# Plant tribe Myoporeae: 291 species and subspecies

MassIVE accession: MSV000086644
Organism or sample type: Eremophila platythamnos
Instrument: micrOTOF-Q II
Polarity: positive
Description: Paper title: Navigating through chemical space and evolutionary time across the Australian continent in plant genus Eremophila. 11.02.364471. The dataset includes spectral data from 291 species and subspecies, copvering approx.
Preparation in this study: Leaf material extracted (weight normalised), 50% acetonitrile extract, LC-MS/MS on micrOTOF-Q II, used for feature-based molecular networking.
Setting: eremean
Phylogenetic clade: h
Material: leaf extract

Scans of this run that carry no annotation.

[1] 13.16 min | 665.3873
287.2006 100
315.1969 97
297.1842 78
333.2051 60
269.1898 29
316.2004 22
231.1397 20
175.0726 18
241.1931 16
334.2092 15
288.2030 15
241.1162 14
109.1005 12
259.1411 10

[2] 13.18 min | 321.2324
95.0851 100
69.0698 81
85.0636 60
121.1018 59
93.0689 57
109.1002 57
81.0688 56
133.1010 55
131.0841 50
119.0847 50
117.0698 45
107.0851 45
123.1157 40
105.0686 38

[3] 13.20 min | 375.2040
201.1247 100
95.0485 97
83.0484 78
315.1909 58
287.1992 39
67.0532 36
191.1397 32
297.1860 24
175.1521 22
241.2034 18
159.1164 18
202.1335 17
96.0533 15
173.0948 15

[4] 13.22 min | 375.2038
95.0496 100
83.0483 57
201.1277 54
315.1949 30
191.1433 24
297.1848 18
175.1524 15
202.1257 14
213.1244 13
135.0783 13
133.0999 12
95.0835 12
193.1570 12
269.1954 11

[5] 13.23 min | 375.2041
95.0490 100
83.0490 79
201.1275 62
315.1937 34
191.1416 20
67.0538 16
202.1285 14
297.1801 14
173.1332 13
175.1504 13
316.1969 13
113.0978 12
133.1022 11
96.0537 10

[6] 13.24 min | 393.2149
191.1441 100
201.1299 78
219.1382 76
376.2604 70
95.0489 70
297.1693 48
133.1012 45
175.1477 32
173.1310 29
377.2598 24
209.1538 19
255.1611 18
119.0857 18
95.0807 17

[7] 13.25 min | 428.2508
201.1259 100
297.1716 76
95.0502 57
191.1425 53
113.0965 51
375.2168 45
237.1460 43
219.1359 41
315.1964 39
255.1674 33
298.1783 20
269.1876 19
333.1998 18
241.1951 18

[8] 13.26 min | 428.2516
201.1269 100
297.1736 86
95.0493 68
113.0965 67
191.1451 55
375.2119 53
219.1407 50
237.1464 40
315.1903 40
298.1817 30
175.1490 29
255.1559 28
133.1008 27
269.1895 26

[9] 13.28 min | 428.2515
95.0487 100
201.1265 94
297.1748 83
113.0953 75
375.2184 60
191.1427 60
315.1932 38
219.1392 35
237.1488 34
202.1361 29
175.1473 25
95.0870 25
269.1871 23
255.1599 23

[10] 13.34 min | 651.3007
317.1014 100
197.0432 78
633.3064 25
513.2411 17
318.1022 16
317.2023 15
299.2036 14
271.2010 13
147.0415 13
198.0466 10
287.1967 7
634.3165 7
127.1109 6
315.1871 6

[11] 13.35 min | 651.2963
317.1009 100
197.0440 67
513.2404 18
318.1028 17
633.3126 16
317.2060 10
634.2894 10
271.2041 9
318.1483 8
253.1892 7
198.0428 6
127.1097 6
289.2092 5
514.2460 5

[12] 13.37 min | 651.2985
317.1015 100
197.0433 73
318.1089 31
633.2996 30
513.2437 25
299.2033 17
317.2063 16
634.3100 14
289.2109 12
271.2022 12
301.2121 10
183.1227 9
169.0999 8
127.1066 8

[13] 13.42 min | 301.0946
197.0428 100
182.0239 21
81.0683 16
95.0848 14
161.1332 14
107.0824 13
93.0684 12
157.0983 12
198.0440 10
145.0983 10
131.0487 10
133.1006 9
131.0841 8
147.1253 8

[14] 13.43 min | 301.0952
197.0447 100
182.0214 19
69.0683 15
81.0703 13
119.0819 11
198.0443 10
147.1156 9
91.0545 9
109.0995 7
131.0829 7
145.1013 7
93.0705 7
133.1051 7
105.0701 6

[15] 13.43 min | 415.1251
83.0486 100
197.0438 17
287.0894 15
255.0635 8
84.0530 7
167.0279 6
260.1266 5
286.1588 5
197.1141 5

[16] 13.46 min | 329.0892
197.0450 100
296.0677 26
182.0191 13
314.0794 13
268.0742 13
161.0598 11
297.0667 9

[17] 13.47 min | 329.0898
197.0437 100
296.0677 53
314.0786 31
268.0729 28
297.0701 12
182.0188 9
161.0585 7

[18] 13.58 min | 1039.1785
710.1086 100
711.1205 45
713.1406 19
712.1055 15
712.3299 5

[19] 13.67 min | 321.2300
95.0849 100
111.0795 64
107.0840 64
69.0698 62
149.1303 57
105.0679 51
83.0859 48
109.1015 44
93.0728 42
81.0692 39
123.1168 37
133.1024 36
121.1030 35
147.1155 35

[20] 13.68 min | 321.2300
111.0801 100
107.0846 95
95.0857 91
81.0695 70
83.0848 66
93.0686 64
69.0697 63
121.1008 62
147.1158 53
85.0634 52
133.1003 51
109.1007 50
67.0530 43
135.1172 42

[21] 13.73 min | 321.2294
95.0861 100
107.0854 84
81.0690 73
93.0697 69
111.0806 64
119.0859 59
69.0701 56
121.1013 54
105.0679 54
147.1161 53
161.1316 49
109.1005 48
83.0848 41
133.1010 41

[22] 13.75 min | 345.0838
330.0717 100
284.0693 62
312.0613 48
285.0692 24
331.0800 22
256.0731 19
287.2524 14
312.1364 11
149.0592 10
313.0668 9
287.0621 9
285.2147 9
315.0510 9
119.0842 8

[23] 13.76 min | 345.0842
330.0722 100
284.0654 74
312.0616 66
256.0755 18
331.0775 17
285.0943 12
313.0633 11
287.0583 9
137.1286 6
284.1662 6
301.1160 5
197.0266 5
329.0552 5
149.1006 5

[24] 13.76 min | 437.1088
105.0328 100
197.0462 32
287.0919 13
259.1051 8
107.0419 8
77.0388 7
106.0370 6
300.0717 5
193.0488 4

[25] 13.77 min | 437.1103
105.0331 100
197.0426 17
287.0940 13
106.0337 6
259.0960 6
315.0727 4

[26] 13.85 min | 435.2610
105.0335 100
147.0426 45
165.0550 37
197.0417 19
287.0952 18
235.2020 14
135.1159 14
253.2156 14
77.0367 13
259.0986 11
315.0852 10
121.1005 8
97.0978 8
147.1095 8

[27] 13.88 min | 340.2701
149.1310 100
107.0844 87
93.0707 75
109.1009 69
135.1146 68
121.1020 65
81.0696 61
133.1005 53
151.1113 50
147.1173 49
189.1624 46
95.0862 45
119.0845 41
69.0696 40

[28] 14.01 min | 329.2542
296.0650 100
314.0773 71
268.0720 41
297.0730 18
315.0806 16
269.0747 12
285.0748 8
136.0115 6
108.0145 6
197.0364 5
147.1130 5
67.0544 5
299.0579 4
70.0712 4

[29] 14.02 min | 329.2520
296.0695 100
314.0768 62
268.0725 48
297.0728 22
315.0745 12
269.0729 7
83.0838 5
121.1027 4
136.0235 4
299.0520 4
313.1596 4

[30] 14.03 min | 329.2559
296.0682 100
268.0697 53
314.0788 47
297.0707 17
81.0695 8
269.0728 8
133.0584 7
132.0518 6
315.1004 6
83.0872 6
313.0586 5
95.0844 5
85.1052 4
109.1099 4

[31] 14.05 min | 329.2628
296.0677 100
314.0777 51
268.0688 49
297.0817 12
315.0821 12
269.0711 11
133.0622 8
299.0507 8
109.1029 6
83.0859 6
270.0772 6
139.1081 6
105.0749 5
136.0193 5

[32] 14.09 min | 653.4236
635.4300 100
299.1996 47
636.4404 41
301.2141 38
317.2117 28
617.4169 26
271.2051 21
255.2085 21
283.2051 18
637.4423 16
289.2149 15
319.2325 15
131.0837 13
273.2218 12

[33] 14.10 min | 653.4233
635.4264 100
636.4351 38
299.2000 38
301.2110 30
617.4194 26
317.2089 21
255.2103 19
271.2062 18
618.4125 16
283.2028 13
273.2170 12
289.2114 12
131.0849 11
300.2001 10

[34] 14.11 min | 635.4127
617.4160 100
299.1974 62
271.2033 48
317.2019 40
255.2123 39
273.2152 38
301.2134 37
317.2487 36
299.2452 30
289.2448 29
256.2106 28
253.1894 28
284.2223 27
319.2250 27

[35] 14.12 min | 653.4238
635.4284 100
636.4328 47
299.1999 40
301.2149 28
617.4217 23
317.2103 22
271.2061 15
273.2200 14
289.2154 14
618.4203 13
255.2105 12
319.2268 12
283.2041 8
300.2058 8

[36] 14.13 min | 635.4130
617.4158 100
301.2156 53
299.2000 49
317.2079 45
283.2089 42
618.4059 42
109.0997 42
81.0678 29
253.1928 28
131.0884 28
289.2115 28
300.2059 28
197.1532 24
245.2175 22

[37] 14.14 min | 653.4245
635.4291 100
636.4338 42
299.2013 33
301.2152 30
617.4205 26
317.2114 20
273.2211 18
271.2056 18
255.2109 13
283.2018 13
289.2175 11
618.4238 11
319.2228 11
131.0848 8

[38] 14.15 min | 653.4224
635.4289 100
636.4294 43
299.1999 36
301.2147 29
617.4160 23
317.2090 21
273.2201 19
271.2041 14
289.2141 13
255.2098 12
319.2244 11
618.4219 11
637.4393 9
283.2049 9

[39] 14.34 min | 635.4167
271.2028 100
299.2000 98
177.0954 84
143.0816 72
109.0988 69
95.0819 67
297.1883 67
301.2240 66
145.0967 65
175.0728 64
245.2343 64
187.0789 63
133.1020 62
583.3582 61

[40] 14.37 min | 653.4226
635.4271 100
636.4292 57
301.2155 56
317.2087 49
299.1978 39
289.2134 24
271.2093 24
617.4215 23
255.2068 19
273.2184 17
283.2050 15
302.2216 15
253.1971 14
319.2299 13

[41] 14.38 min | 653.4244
635.4294 100
636.4316 48
299.2000 41
301.2178 36
317.2085 33
271.2073 18
273.2193 18
617.4194 17
319.2256 16
289.2185 14
255.2148 12
637.4353 11
131.0852 10
272.2034 9

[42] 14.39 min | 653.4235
635.4291 100
636.4331 37
317.2108 31
299.2019 30
271.2048 27
301.2154 27
273.2216 22
289.2191 20
319.2223 15
617.4131 13
255.2128 13
131.0841 12
637.4382 9
253.1983 9

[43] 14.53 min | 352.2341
299.2021 100
149.0587 24
300.2041 24
117.0711 23
91.0530 19
95.0842 17
69.0679 16
189.0893 12
135.0437 11
161.0569 10
109.1008 9
187.0798 9
201.0927 9
129.0611 8

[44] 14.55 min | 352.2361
299.2004 100
300.2034 20
69.0694 16
149.0613 13
187.0797 11
117.0703 10
95.0855 10
105.0735 8
215.1033 7
133.1004 6
201.1140 6
129.0730 5
81.0707 5
143.0802 5

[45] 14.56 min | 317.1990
299.1995 100
69.0696 59
135.0454 28
117.0695 28
91.0537 28
189.0886 27
300.2022 20
187.0746 18
149.0598 18
95.0852 15
143.0836 14
131.0855 14
105.0700 13
81.0694 11

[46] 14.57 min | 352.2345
299.2009 100
300.2040 21
187.0769 12
117.0724 12
69.0692 12
95.0854 11
81.0691 10
109.0986 9
149.0608 9
143.0838 8
131.0856 8
201.0891 7
135.0451 7
243.2066 7

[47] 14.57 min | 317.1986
299.1989 100
69.0696 58
135.0428 30
91.0540 28
117.0702 25
189.0916 25
95.0851 20
149.0598 19
300.2035 19
187.0762 18
131.0838 16
105.0698 15
143.0838 14
129.0693 14

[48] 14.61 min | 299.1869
69.0695 100
189.0898 42
131.0482 34
135.0437 28
91.0534 24
129.0692 21
117.0711 20
119.0834 19
201.0927 17
145.1028 17
133.0969 16
81.0667 16
131.0843 16
95.0842 15

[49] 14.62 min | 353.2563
299.1995 100
300.2043 30
149.0582 23
109.0992 19
187.0737 16
69.0682 14
95.0851 12
67.0540 12
163.1436 11
117.0703 10
91.0539 10
135.0408 10
135.1212 10
271.2067 9

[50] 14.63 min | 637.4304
301.2162 100
255.2096 32
302.2194 26
283.2090 15
256.2143 13
287.2332 13
133.1031 11
299.1979 10
227.1781 9
147.1154 9
635.4316 8
199.1500 7
273.2183 7
95.0839 7

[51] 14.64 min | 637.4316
301.2133 100
255.2079 47
302.2214 18
133.1013 18
256.2102 10
319.2289 7
123.1166 7
303.2305 7
227.1781 7
273.2186 7
317.2115 6
299.2011 6
287.2339 6
283.2067 6

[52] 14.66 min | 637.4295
301.2140 100
255.2095 32
302.2183 19
133.1010 15
273.2163 11
256.2104 10
147.1146 7
123.1160 6
283.2087 6
299.1989 6
95.0836 5
109.1024 5
227.1767 5
169.1218 5

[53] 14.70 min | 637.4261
301.2134 100
255.2082 43
302.2164 27
123.1151 12
133.1034 10
227.1790 9
273.2163 9
283.2010 9
319.2246 8
256.2136 7
287.2422 6
189.1694 6
303.2206 5
335.2376 4

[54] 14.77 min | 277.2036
93.0700 100
79.0545 65
107.0862 43
81.0687 40
95.0855 34
135.1159 34
121.1018 31
91.0535 27
105.0703 23
67.0588 12
69.0703 11
149.1295 11
119.0853 10
109.0988 9

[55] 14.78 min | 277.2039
93.0689 100
79.0537 60
107.0841 46
121.1007 30
95.0829 28
91.0549 23
135.1163 22
81.0685 21
105.0682 13
119.0870 13
77.0384 11
67.0547 11
69.0696 11
147.1167 7

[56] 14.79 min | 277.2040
93.0691 100
79.0538 60
121.0988 39
107.0862 34
81.0709 24
91.0577 24
135.1159 20
105.0693 17
95.0859 16
119.0841 15
77.0404 13
67.0534 13
109.0985 8
80.0568 8

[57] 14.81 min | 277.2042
93.0683 100
107.0839 67
79.0550 50
121.1016 27
81.0695 25
67.0548 23
95.0852 21
91.0545 20
135.1164 20
77.0376 19
105.0696 19
69.0724 11
149.1331 11
109.0996 10

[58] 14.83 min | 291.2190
69.0690 100
81.0706 68
95.0850 59
145.1026 56
109.0997 55
105.0707 55
147.1175 53
131.0849 53
107.0491 50
133.0989 50
107.0860 48
159.1188 39
119.0861 39
91.0541 37

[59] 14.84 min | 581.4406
291.2292 100
273.2223 32
292.2318 28
255.2104 26
161.1326 11
109.1008 11
205.1566 10
189.1257 9
187.1478 9
215.1743 9
274.2233 9
173.1351 8
199.1467 8
217.1586 8

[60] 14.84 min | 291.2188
69.0693 100
131.0841 62
105.0690 59
95.0861 56
81.0697 52
93.0689 51
107.0497 50
145.1018 49
109.1002 42
107.0867 38
119.0844 38
147.1169 36
161.1292 34
67.0528 33

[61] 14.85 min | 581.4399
291.2289 100
273.2193 43
255.2113 21
292.2332 15
217.1585 9
145.1012 8
175.1489 8
109.1028 7
256.2147 7
95.0837 7
274.2235 7
81.0671 6
205.1610 6
147.0777 6

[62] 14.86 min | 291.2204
69.0691 100
81.0699 54
95.0841 51
105.0701 48
109.0998 47
119.0856 43
91.0533 43
145.1004 41
107.0861 38
107.0491 37
159.1162 36
133.1016 36
93.0695 34
147.1172 34

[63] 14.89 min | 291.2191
69.0697 100
81.0697 62
105.0693 51
95.0846 48
145.0995 45
119.0847 44
109.1006 42
133.1006 41
91.0549 39
131.0843 39
107.0843 38
93.0691 37
79.0523 31
107.0495 31

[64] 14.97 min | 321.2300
107.0838 100
93.0708 92
125.0951 84
139.1117 75
137.0949 71
121.1011 63
147.1176 60
95.0848 58
109.1007 50
119.0858 48
81.0695 46
163.1485 46
105.0689 39
149.1300 38

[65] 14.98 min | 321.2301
107.0851 100
93.0694 84
125.0954 76
121.1004 72
137.0948 68
147.1152 61
139.1105 56
109.1003 53
163.1483 47
95.0854 43
135.1175 40
81.0696 40
119.0861 38
123.1166 35

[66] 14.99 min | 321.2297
125.0963 100
93.0691 97
107.0857 96
121.1009 84
139.1115 76
137.0965 70
95.0845 69
81.0696 58
147.1164 55
163.1468 46
135.1157 38
109.0996 37
303.2300 33
149.1327 32

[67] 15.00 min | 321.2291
125.0955 100
107.0853 90
93.0688 86
139.1106 79
137.0955 75
121.1023 72
147.1161 69
163.1463 55
109.1001 53
95.0849 51
123.1164 43
135.1163 42
159.1189 41
81.0706 40

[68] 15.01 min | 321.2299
107.0848 100
125.0946 96
93.0694 87
147.1170 81
139.1112 80
137.0959 77
95.0852 74
121.1016 72
81.0695 59
135.1160 52
163.1474 48
109.1010 43
119.0847 39
133.1014 36

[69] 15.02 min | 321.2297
93.0688 100
125.0958 79
147.1155 75
107.0863 73
95.0848 67
139.1116 63
121.1005 63
137.0959 56
81.0696 49
135.1151 41
133.1004 36
153.0901 32
119.0846 32
97.0645 31

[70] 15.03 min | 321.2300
107.0844 100
93.0701 77
121.1003 71
139.1126 71
95.0868 65
137.0954 65
109.0994 60
125.0956 60
147.1191 52
81.0694 52
163.1467 46
135.1170 42
119.0861 35
69.0325 33

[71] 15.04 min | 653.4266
317.2087 100
289.2138 71
301.2202 61
273.2180 47
271.2071 45
319.2247 40
335.2183 26
253.1967 24
245.2306 22
299.2051 21
318.2100 20
320.2308 18
272.2065 17
274.2215 15

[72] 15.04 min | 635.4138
301.2278 100
319.2206 94
299.1977 91
189.1597 51
127.1157 48
253.1962 48
149.0869 47
520.0604 46
255.2151 46
175.1457 44
318.0963 43
163.1448 42
131.0852 41
245.2401 38

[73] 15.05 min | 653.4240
317.2118 100
301.2158 68
271.2017 59
289.2187 56
273.2219 50
335.2177 38
299.1999 36
319.2263 32
318.2126 21
255.2115 16
302.2142 14
253.1947 14
131.0866 13
127.1143 12

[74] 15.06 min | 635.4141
319.2183 100
299.2018 89
185.1343 73
217.1543 55
633.4249 52
317.1054 51
189.1570 49
246.2247 46
81.0732 45
274.2181 43
243.1566 41
271.2109 39
149.0946 39
131.0859 38

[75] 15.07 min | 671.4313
653.4340 100
301.2529 41
289.2103 36
654.4391 34
271.2022 33
131.0861 31
283.2076 31
95.0825 28
273.2229 28
255.2156 27
317.2682 24
299.2053 23
203.1523 23
581.4094 22

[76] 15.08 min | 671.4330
653.4386 100
317.2074 65
301.2206 37
271.2060 36
255.2077 34
299.1986 33
654.4391 32
189.0888 31
199.1423 29
318.2227 28
289.2155 27
653.5408 26
315.1914 25
316.1968 25

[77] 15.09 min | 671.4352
653.4327 100
317.2052 87
299.1960 84
271.2009 73
654.4416 63
301.2168 58
145.1002 42
635.4282 41
255.2085 40
131.0842 38
319.2213 35
273.2130 30
333.2233 30
127.1123 29

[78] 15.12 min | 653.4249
317.2105 100
289.2181 89
273.2210 71
301.2163 64
271.2061 61
319.2263 41
299.1993 39
335.2151 38
255.2106 36
318.2113 26
302.2157 21
253.1948 20
635.4213 16
634.4212 16

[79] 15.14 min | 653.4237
317.2093 100
301.2140 94
271.2033 79
289.2162 74
299.2006 63
273.2186 60
335.2188 49
255.2073 37
319.2255 37
318.2118 28
634.4158 27
290.2175 26
127.1104 21
635.4302 19

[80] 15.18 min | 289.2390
95.0850 100
81.0692 65
109.1004 64
107.0855 42
121.1018 37
135.1179 32
69.0682 26
93.0723 22
123.1170 20
119.0869 17
105.0692 14
133.0994 14
145.1007 13
161.1312 12

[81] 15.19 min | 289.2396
95.0852 100
81.0692 83
121.0997 59
109.0997 57
107.0859 49
135.1149 40
93.0697 37
123.1159 30
133.0997 22
83.0855 21
69.0703 20
91.0516 20
105.0691 20
79.0528 20

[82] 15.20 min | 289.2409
95.0845 100
81.0692 89
109.1007 56
107.0845 50
121.1012 46
93.0690 36
135.1162 28
69.0694 28
123.1162 25
105.0698 21
147.1167 18
119.0837 18
83.0852 16
67.0526 15

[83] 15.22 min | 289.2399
95.0844 100
81.0694 66
107.0852 50
109.1007 48
121.1017 48
69.0696 26
123.1185 24
93.0694 24
105.0686 22
135.1156 18
119.0843 15
83.0865 13
149.1295 12
161.1268 12

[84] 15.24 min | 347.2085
297.1813 100
117.0700 82
69.0691 79
129.0686 66
185.1312 61
159.1152 49
161.0605 46
131.0854 41
149.0605 40
135.0432 40
91.0542 35
145.1005 35
109.1000 34
81.0682 34

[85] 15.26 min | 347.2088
297.1843 100
117.0698 74
69.0696 72
129.0688 63
159.1164 51
185.1322 47
149.0583 44
241.1961 41
161.0606 40
131.0859 37
109.1013 36
95.0858 33
175.0741 31
91.0548 31

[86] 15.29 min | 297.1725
241.1229 100
145.1011 66
156.0663 65
183.1184 61
155.0860 56
226.1351 54
157.1032 52
184.1171 48
242.1224 48
141.0703 46
69.0697 45
81.0681 41
171.1123 38
93.0701 38

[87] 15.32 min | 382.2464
297.1817 100
241.1965 43
117.0697 31
129.0685 30
109.1017 30
185.1354 29
329.2067 29
287.1986 27
69.0692 27
177.0908 25
269.1883 24
149.0557 23
315.1913 23
189.0941 22

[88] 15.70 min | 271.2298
81.0689 100
119.0857 87
121.1014 75
107.0844 71
109.1008 69
93.0703 68
159.1170 63
95.0854 59
147.1152 58
161.1310 57
105.0701 54
215.1788 48
145.1023 43
149.1342 42

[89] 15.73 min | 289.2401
95.0841 100
81.0689 80
109.1002 66
107.0856 61
93.0688 56
121.1023 50
135.1169 34
123.1188 33
69.0678 33
105.0681 28
149.1337 24
133.1018 20
119.0866 17
145.1021 17

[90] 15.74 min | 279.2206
81.0686 100
67.0527 49
95.0862 47
79.0528 17
93.0690 14
109.1024 10
199.1028 10
67.0834 10
107.0844 9
147.0769 8
65.0367 7
69.0701 7
105.0698 6
184.0832 5

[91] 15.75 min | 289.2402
95.0857 100
81.0686 98
121.1019 70
109.1019 69
107.0858 60
93.0697 49
123.1164 47
69.0696 38
135.1177 26
147.1153 23
119.0837 23
133.1001 21
161.1302 19
67.0542 17
